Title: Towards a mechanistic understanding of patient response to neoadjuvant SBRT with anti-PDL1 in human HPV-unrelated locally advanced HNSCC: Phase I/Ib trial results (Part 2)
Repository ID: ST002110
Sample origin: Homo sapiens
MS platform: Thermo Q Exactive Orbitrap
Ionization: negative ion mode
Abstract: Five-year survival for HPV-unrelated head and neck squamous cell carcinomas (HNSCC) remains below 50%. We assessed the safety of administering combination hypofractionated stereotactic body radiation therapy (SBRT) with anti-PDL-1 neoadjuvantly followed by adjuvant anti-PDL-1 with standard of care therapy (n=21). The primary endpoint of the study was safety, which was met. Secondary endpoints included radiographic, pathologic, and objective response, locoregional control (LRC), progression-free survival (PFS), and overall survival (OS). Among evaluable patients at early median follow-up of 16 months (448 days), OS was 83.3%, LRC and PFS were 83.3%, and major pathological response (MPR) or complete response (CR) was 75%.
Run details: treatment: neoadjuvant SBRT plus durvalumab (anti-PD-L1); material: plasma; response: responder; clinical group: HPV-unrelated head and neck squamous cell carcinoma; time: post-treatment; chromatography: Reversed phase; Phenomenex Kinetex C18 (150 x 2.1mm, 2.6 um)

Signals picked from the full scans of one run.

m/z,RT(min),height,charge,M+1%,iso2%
802.560,2.66,4.4e4,-,-,-
817.579,2.66,4.3e4,-,-,-
826.560,2.66,4.2e4,-,-,-
761.581,2.66,4.1e4,-,-,-
830.591,2.66,3.2e4,-,-,-
804.575,2.66,3.2e4,-,-,-
449.294,2.66,2.0e4,-,-,-
864.576,2.66,1.9e4,-,-,-
203.093,2.66,1.5e4,-,-,-
203.068,2.66,1.4e4,-,-,-
557.497,2.67,9.7e4,-,-,-
249.064,2.67,1.5e4,-,-,-
329.248,2.68,2.2e5,1,23,-
121.028,2.70,2.7e4,-,-,-
134.893,2.70,9.4e4,-,-,-
87.007,2.70,1.4e4,-,-,-
583.512,2.71,1.8e5,1,40,-
349.205,2.71,7.4e4,-,-,-
299.222,2.71,4.7e4,-,-,-
170.071,2.71,1.5e4,-,-,-
265.148,2.71,1.3e4,-,-,-
215.104,2.71,1.2e4,-,-,-
157.122,2.71,9.6e3,-,-,-
377.289,2.72,1.1e4,-,-,-
94.028,2.72,1.0e4,-,-,-
164.057,2.73,1.0e4,-,-,-
133.003,2.73,1.1e4,-,-,-
92.013,2.74,1.4e4,-,-,-
139.014,2.74,1.3e4,-,-,-
131.024,2.74,1.3e4,-,-,-
172.070,2.75,2.0e4,-,-,-
230.104,2.75,1.4e4,-,-,-
375.221,2.77,1.8e5,1,24,-
315.209,2.77,1.6e5,1,20,40
134.893,2.77,1.4e5,-,-,-
136.890,2.77,4.2e4,-,-,-
398.281,2.77,2.7e4,-,-,-
117.032,2.77,1.3e4,-,-,-
147.006,2.77,1.2e4,-,-,-
445.332,2.78,7.9e4,1,38,-
193.039,2.79,1.3e4,-,-,-
199.081,2.79,1.3e4,-,-,-
241.217,2.80,2.3e5,-,-,-
114.008,2.80,5.5e4,-,-,-
253.809,2.80,1.2e4,-,-,-
115.050,2.81,1.7e4,-,-,-
215.104,2.81,1.4e4,-,-,-
186.030,2.81,1.1e4,-,-,-
162.053,2.81,1.3e4,-,-,-
869.610,2.82,1.9e4,-,-,-
122.054,2.83,1.2e4,-,-,-
445.332,2.84,6.9e4,-,-,-
112.986,2.84,2.0e4,-,-,-
305.248,2.86,2.1e5,1,18,-
243.100,2.86,2.1e4,-,-,-
185.010,2.86,1.9e4,-,-,-
213.041,2.86,1.9e4,-,-,-
827.564,2.86,1.8e4,1,84,-
854.591,2.86,1.8e4,-,-,-
203.093,2.86,1.7e4,-,-,-
265.148,2.86,1.7e4,-,-,-
249.053,2.86,1.6e4,-,-,-
187.098,2.86,1.6e4,-,-,-
168.019,2.86,1.5e4,-,-,-
195.054,2.86,1.5e4,-,-,-
174.053,2.86,1.5e4,-,-,-
284.267,2.86,1.5e4,-,-,-
126.008,2.86,1.4e4,-,-,-
211.049,2.86,1.3e4,-,-,-
164.056,2.86,1.2e4,-,-,-
173.029,2.86,1.2e4,-,-,-
816.574,2.86,6.3e4,-,-,-
844.606,2.86,5.5e4,-,-,-
178.049,2.86,1.3e4,-,-,-
804.575,2.87,3.0e4,-,-,-
582.378,2.87,1.7e4,-,-,-
866.591,2.87,1.6e4,-,-,-
103.016,2.89,1.8e5,-,-,-
100.003,2.89,1.5e4,-,-,-
152.009,2.89,1.3e4,-,-,-
819.594,2.91,2.5e4,-,-,-
509.361,2.91,2.1e4,-,-,-
276.100,2.91,1.9e4,-,-,-
449.294,2.91,1.8e4,-,-,-
215.104,2.91,1.7e4,-,-,-
254.116,2.91,1.7e4,-,-,-
192.052,2.91,1.6e4,-,-,-
199.080,2.91,1.3e4,-,-,-
840.575,2.92,8.1e4,-,-,-
155.001,2.92,2.7e4,-,-,-
170.071,2.92,1.9e4,-,-,-
325.184,2.92,1.7e4,-,-,-
176.093,2.92,1.6e4,-,-,-
110.023,2.92,1.4e4,-,-,-
188.045,2.92,1.4e4,-,-,-
127.016,2.93,1.9e4,-,-,-
193.039,2.93,1.6e4,-,-,-
104.000,2.93,1.5e4,-,-,-
103.016,2.94,2.1e5,-,-,-
537.416,2.94,3.4e4,-,-,-
172.070,2.94,2.3e4,-,-,-
141.016,2.94,1.6e4,-,-,-
198.061,2.94,1.3e4,-,-,-
268.059,2.94,1.3e4,-,-,-
114.008,2.95,6.6e4,-,-,-
249.064,2.95,1.5e4,-,-,-
331.264,2.96,1.4e5,-,-,-
87.007,2.96,1.8e4,-,-,-
122.071,2.96,1.5e4,-,-,-
151.014,2.96,1.4e4,-,-,-
253.217,2.96,4.6e4,-,-,-
125.054,2.97,1.9e4,-,-,-
166.025,2.97,1.8e4,-,-,-
100.022,2.97,1.8e4,-,-,-
115.050,2.97,1.7e4,-,-,-
136.998,2.97,1.6e4,-,-,-
160.910,2.97,1.4e4,-,-,-
185.009,2.98,2.0e4,-,-,-
147.006,2.98,1.8e4,-,-,-
188.033,2.98,1.8e4,-,-,-
152.009,2.98,1.8e4,-,-,-
186.053,2.98,1.8e4,-,-,-
145.022,2.98,1.8e4,-,-,-
164.082,2.98,1.6e4,-,-,-
127.016,2.99,2.4e4,-,-,-
467.373,2.99,2.2e4,-,-,-
195.054,2.99,2.1e4,-,-,-
228.064,2.99,1.9e4,-,-,-
260.069,2.99,1.7e4,-,-,-
182.034,2.99,1.7e4,-,-,-
235.037,2.99,1.7e4,-,-,-
139.014,2.99,1.6e4,-,-,-
253.048,2.99,1.4e4,-,-,-
211.049,3.00,1.9e4,-,-,-
198.029,3.00,1.8e4,-,-,-
122.022,3.00,1.7e4,-,-,-
203.068,3.00,1.6e4,-,-,-
217.047,3.00,1.6e4,-,-,-
247.048,3.00,1.5e4,-,-,-
94.028,3.01,2.0e4,-,-,-
869.610,3.01,1.6e4,-,-,-
804.576,3.02,2.5e4,-,-,-
129.044,3.02,2.3e4,-,-,-
149.082,3.02,2.3e4,-,-,-
279.075,3.02,2.1e4,-,-,-
278.116,3.02,2.0e4,-,-,-
276.100,3.02,2.0e4,-,-,-
192.052,3.02,1.9e4,-,-,-
255.063,3.02,1.9e4,-,-,-
311.295,3.04,1.1e5,-,-,-
845.609,3.04,2.8e4,-,-,-
449.294,3.04,2.3e4,-,-,-
91.005,3.04,1.7e4,-,-,-
215.057,3.04,1.4e4,-,-,-
533.406,3.05,1.2e5,-,-,-
283.264,3.05,1.0e5,-,-,-
519.390,3.05,5.1e4,-,-,-
761.581,3.05,2.3e4,-,-,-
215.104,3.05,2.1e4,-,-,-
137.009,3.06,1.6e4,-,-,-
176.093,3.06,1.5e4,-,-,-
112.986,3.07,3.0e4,-,-,-
134.018,3.07,1.8e4,-,-,-
115.050,3.07,1.8e4,-,-,-
365.264,3.08,1.4e5,1,23,31
136.890,3.08,1.1e5,-,-,-
417.340,3.08,7.5e4,-,-,-
291.210,3.08,7.2e4,-,-,-
509.361,3.08,6.7e4,-,-,-
374.281,3.08,5.4e4,-,-,-
165.077,3.08,3.4e4,-,-,-
325.184,3.08,3.1e4,-,-,-
353.280,3.08,2.9e4,-,-,-
158.911,3.08,2.5e4,-,-,-
214.109,3.08,2.0e4,-,-,-
114.008,3.09,1.2e5,-,-,-
198.029,3.09,3.6e4,-,-,-
134.046,3.09,3.4e4,-,-,-
99.990,3.09,3.4e4,-,-,-
109.027,3.09,3.2e4,-,-,-
188.033,3.09,2.8e4,-,-,-
143.048,3.09,2.8e4,-,-,-
136.998,3.09,2.8e4,-,-,-
100.003,3.09,2.7e4,-,-,-
143.018,3.09,2.5e4,-,-,-
218.068,3.09,2.5e4,-,-,-
162.053,3.09,2.4e4,-,-,-
236.032,3.09,2.4e4,-,-,-
92.013,3.09,2.3e4,-,-,-
127.015,3.09,2.3e4,-,-,-
173.029,3.09,2.3e4,-,-,-
173.070,3.09,2.2e4,-,-,-
104.000,3.09,2.2e4,-,-,-
199.081,3.09,2.2e4,-,-,-
179.020,3.09,2.1e4,-,-,-
537.488,3.11,8.1e4,1,43,-
212.068,3.13,5.1e4,-,-,-
379.296,3.13,3.6e4,-,-,-
249.053,3.13,3.1e4,-,-,-
247.048,3.13,2.9e4,-,-,-
230.068,3.13,2.9e4,-,-,-
197.070,3.13,2.4e4,-,-,-
235.048,3.13,2.4e4,-,-,-
134.011,3.13,2.0e4,-,-,-
253.048,3.13,1.9e4,-,-,-
189.060,3.13,1.9e4,-,-,-
226.060,3.13,1.8e4,-,-,-
377.236,3.13,1.7e5,1,23,-
400.297,3.13,4.5e4,-,-,-
443.356,3.13,3.4e4,-,-,-
168.019,3.13,3.4e4,-,-,-
180.018,3.13,2.3e4,-,-,-
279.233,3.14,1.7e4,-,-,-
117.032,3.14,2.3e4,-,-,-
265.148,3.15,2.9e4,-,-,-
840.575,3.16,3.4e4,-,-,-
87.007,3.16,2.6e4,-,-,-
104.000,3.16,1.8e4,-,-,-
255.063,3.17,2.6e4,-,-,-
170.071,3.17,2.3e4,-,-,-
366.267,3.17,2.1e4,-,-,-
255.100,3.17,1.6e4,-,-,-
121.028,3.18,2.7e4,-,-,-
186.030,3.18,2.2e4,-,-,-
173.070,3.19,2.0e4,-,-,-
91.005,3.19,1.8e4,-,-,-
816.574,3.19,3.1e4,-,-,-
94.028,3.19,2.9e4,-,-,-
249.053,3.19,2.3e4,-,-,-
112.998,3.20,4.1e4,-,-,-
254.043,3.21,2.1e4,-,-,-
178.036,3.21,2.0e4,-,-,-
132.043,3.23,4.4e4,-,-,-
162.017,3.23,3.4e4,-,-,-
231.063,3.23,3.4e4,-,-,-
151.061,3.23,3.2e4,-,-,-
236.057,3.23,3.1e4,-,-,-
189.060,3.23,3.1e4,-,-,-
226.060,3.23,3.1e4,-,-,-
87.007,3.23,3.0e4,-,-,-
217.047,3.23,3.0e4,-,-,-
213.041,3.23,2.8e4,-,-,-
188.045,3.23,2.6e4,-,-,-
164.057,3.23,2.4e4,-,-,-
268.059,3.23,2.3e4,-,-,-
148.070,3.24,3.1e4,-,-,-
212.021,3.24,2.0e4,-,-,-
161.033,3.25,4.3e4,-,-,-
155.001,3.25,2.8e4,-,-,-
126.008,3.25,2.6e4,-,-,-
104.000,3.25,2.2e4,-,-,-
221.045,3.25,2.2e4,-,-,-
193.039,3.27,3.5e4,-,-,-
173.029,3.27,2.3e4,-,-,-
172.014,3.27,2.0e4,-,-,-
166.040,3.27,2.0e4,-,-,-
205.026,3.27,2.0e4,-,-,-
114.008,3.27,1.2e5,-,-,-
311.168,3.27,4.7e4,-,-,-
253.809,3.27,3.1e4,-,-,-
844.606,3.27,3.0e4,-,-,-
157.027,3.27,2.8e4,-,-,-
158.911,3.27,2.7e4,-,-,-
122.054,3.27,2.4e4,-,-,-
276.100,3.27,2.4e4,-,-,-
134.071,3.28,8.6e4,-,-,-
189.077,3.28,6.3e4,-,-,-
241.084,3.28,5.4e4,-,-,-
81.044,3.28,5.1e4,-,-,-
391.305,3.28,3.4e4,-,-,-
203.068,3.28,2.3e4,-,-,-
818.590,3.29,3.2e4,-,-,-
365.218,3.29,2.9e4,-,-,-
215.104,3.29,2.3e4,-,-,-
214.109,3.29,2.1e4,-,-,-
106.003,3.30,2.2e5,-,-,-
68.013,3.30,2.0e5,-,-,-
114.008,3.30,1.2e5,-,-,-
135.038,3.30,5.1e4,-,-,-
126.030,3.30,4.6e4,-,-,-
75.007,3.30,4.2e4,-,-,-
124.998,3.30,3.4e4,-,-,-
72.992,3.30,3.2e4,-,-,-
114.018,3.30,2.7e4,-,-,-
278.116,3.30,2.5e4,-,-,-
291.111,3.30,2.1e4,-,-,-
211.073,3.30,2.2e5,-,-,-
123.019,3.30,1.7e5,-,-,-
105.044,3.30,1.6e5,-,-,-
79.016,3.30,1.2e5,-,-,-
98.035,3.30,1.1e5,-,-,-
202.073,3.30,1.0e5,-,-,-
129.019,3.30,9.0e4,-,-,-
145.027,3.30,8.5e4,-,-,-
94.040,3.30,7.8e4,-,-,-
234.053,3.30,7.7e4,-,-,-
181.026,3.30,7.6e4,-,-,-
107.995,3.30,5.9e4,-,-,-
139.025,3.30,5.1e4,-,-,-
134.054,3.30,4.9e4,-,-,-
251.068,3.30,4.7e4,-,-,-
121.059,3.30,4.4e4,-,-,-
185.021,3.30,4.4e4,-,-,-
203.057,3.30,4.2e4,-,-,-
160.070,3.30,4.1e4,-,-,-
235.037,3.30,3.8e4,-,-,-
199.049,3.30,3.6e4,-,-,-
96.031,3.30,3.2e4,-,-,-
109.027,3.30,3.1e4,-,-,-
173.070,3.30,3.0e4,-,-,-
188.033,3.30,2.7e4,-,-,-
137.009,3.30,2.7e4,-,-,-
152.009,3.30,2.3e4,-,-,-
186.053,3.30,2.3e4,-,-,-
160.910,3.30,2.2e4,-,-,-
170.058,3.30,2.1e4,-,-,-
214.060,3.30,2.0e4,-,-,-
199.080,3.30,1.8e4,-,-,-
106.016,3.31,9.3e4,-,-,-
249.064,3.31,3.6e4,-,-,-
278.079,3.31,2.7e4,-,-,-
226.061,3.31,2.3e4,-,-,-
168.055,3.31,2.2e4,-,-,-
205.026,3.31,2.2e4,-,-,-
200.045,3.31,1.7e4,-,-,-
180.018,3.32,2.9e4,-,-,-
236.057,3.32,2.6e4,-,-,-
209.046,3.32,2.5e4,-,-,-
153.019,3.32,4.6e4,-,-,-
88.005,3.32,2.5e4,-,-,-
116.011,3.32,2.3e4,-,-,-
127.016,3.34,3.6e4,-,-,-
164.057,3.36,2.0e4,-,-,-
87.007,3.36,2.0e4,-,-,-
199.081,3.36,2.0e4,-,-,-
114.008,3.37,1.1e5,-,-,-
182.034,3.37,3.3e4,-,-,-
172.014,3.37,2.1e4,-,-,-
192.031,3.40,7.1e4,-,-,-
179.035,3.40,4.8e4,-,-,-
179.023,3.40,3.9e4,-,-,-
247.048,3.40,3.2e4,-,-,-
129.045,3.40,2.9e4,-,-,-
211.049,3.40,2.9e4,-,-,-
245.058,3.40,2.6e4,-,-,-
289.095,3.40,2.4e4,-,-,-
231.042,3.40,2.4e4,-,-,-
200.057,3.41,2.2e5,-,-,-
157.014,3.41,2.0e5,-,-,-
295.264,3.41,1.9e5,1,23,-
201.052,3.41,8.8e4,-,-,-
176.057,3.41,8.1e4,-,-,-
154.040,3.41,7.5e4,-,-,-
215.032,3.41,7.1e4,-,-,-
187.036,3.41,6.8e4,-,-,-
108.038,3.41,5.3e4,-,-,-
194.034,3.41,4.5e4,-,-,-
391.304,3.41,3.6e4,-,-,-
192.052,3.41,3.1e4,-,-,-
174.049,3.41,3.0e4,-,-,-
127.016,3.41,2.9e4,-,-,-
160.910,3.41,2.7e4,-,-,-
174.005,3.41,2.4e4,-,-,-
251.080,3.41,2.4e4,-,-,-
213.052,3.42,2.3e5,-,-,-
209.057,3.42,2.3e5,-,-,-
160.025,3.42,1.8e5,-,-,-
146.022,3.42,1.6e5,-,-,-
223.073,3.42,1.6e5,-,-,-
151.025,3.42,1.5e5,-,-,-
131.011,3.42,1.4e5,-,-,-
212.057,3.42,1.4e5,-,-,-
222.053,3.42,1.1e5,-,-,-
177.041,3.42,1.1e5,-,-,-
211.037,3.42,1.0e5,-,-,-
224.068,3.42,9.0e4,-,-,-
93.027,3.42,9.0e4,-,-,-
204.052,3.42,8.6e4,-,-,-
238.084,3.42,8.5e4,-,-,-
109.998,3.42,8.2e4,-,-,-
215.068,3.42,8.2e4,-,-,-
158.054,3.42,8.0e4,-,-,-
239.068,3.42,7.4e4,-,-,-
250.084,3.42,7.4e4,-,-,-
171.050,3.42,7.2e4,-,-,-
210.053,3.42,7.1e4,-,-,-
77.013,3.42,7.1e4,-,-,-
248.069,3.42,7.0e4,-,-,-
188.020,3.42,6.7e4,-,-,-
120.043,3.42,6.7e4,-,-,-
214.036,3.42,6.6e4,-,-,-
252.064,3.42,6.3e4,-,-,-
100.014,3.42,6.3e4,-,-,-
119.043,3.42,5.9e4,-,-,-
184.050,3.42,4.9e4,-,-,-
243.063,3.42,4.5e4,-,-,-
264.064,3.42,4.2e4,-,-,-
147.043,3.42,4.2e4,-,-,-
197.034,3.42,4.1e4,-,-,-
119.007,3.42,4.1e4,-,-,-
